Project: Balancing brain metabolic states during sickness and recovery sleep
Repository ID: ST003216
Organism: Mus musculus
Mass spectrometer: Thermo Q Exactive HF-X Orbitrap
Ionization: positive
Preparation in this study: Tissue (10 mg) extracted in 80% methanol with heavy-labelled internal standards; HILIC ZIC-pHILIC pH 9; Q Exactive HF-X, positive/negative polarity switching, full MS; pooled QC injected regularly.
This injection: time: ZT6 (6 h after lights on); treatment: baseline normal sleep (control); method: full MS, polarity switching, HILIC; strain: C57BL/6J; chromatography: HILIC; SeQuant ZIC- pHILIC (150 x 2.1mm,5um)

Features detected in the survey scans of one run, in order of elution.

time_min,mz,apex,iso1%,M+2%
11.39,129.1022,1.7e5,-,-
11.41,98.9841,2.9e6,-,-
11.41,176.9367,1.2e5,-,-
11.41,150.1124,1.2e5,-,-
11.45,135.1015,3.0e6,-,-
11.45,176.9518,1.7e6,-,-
11.45,193.9930,9.8e5,-,-
11.45,352.9244,7.9e5,-,-
11.45,210.0607,6.3e5,-,-
11.45,195.9770,6.1e5,-,-
11.45,195.1014,2.2e5,-,-
11.45,254.9581,1.4e5,-,-
11.45,663.4530,1.4e5,-,-
11.45,489.3975,1.2e5,-,-
11.46,124.0968,2.2e6,7,-
11.46,193.9761,6.8e5,-,-
11.46,352.8809,4.7e5,-,-
11.46,196.0802,2.5e5,-,-
11.48,212.0998,3.7e5,-,-
11.48,545.4601,1.4e5,-,-
11.48,133.0859,1.4e5,-,-
11.50,98.9841,2.6e6,-,-
11.50,239.1276,1.7e5,-,-
11.50,229.1433,1.5e5,-,-
11.50,528.9220,1.2e5,-,-
11.52,95.9965,5.1e5,-,-
11.52,902.7946,1.8e5,-,-
11.52,84.0444,1.6e5,-,-
11.52,153.1314,1.4e5,-,-
11.52,109.0760,1.3e5,-,-
11.54,352.9548,2.3e5,-,-
11.56,135.1015,3.1e6,-,-
11.56,122.0811,2.7e6,-,-
11.56,176.9903,1.7e6,-,-
11.56,194.0197,6.7e5,-,-
11.56,614.7720,4.6e5,23,-
11.56,212.1200,3.7e5,-,-
11.56,177.0141,2.3e5,-,-
11.56,618.7735,2.0e5,-,-
11.56,185.1173,1.5e5,-,-
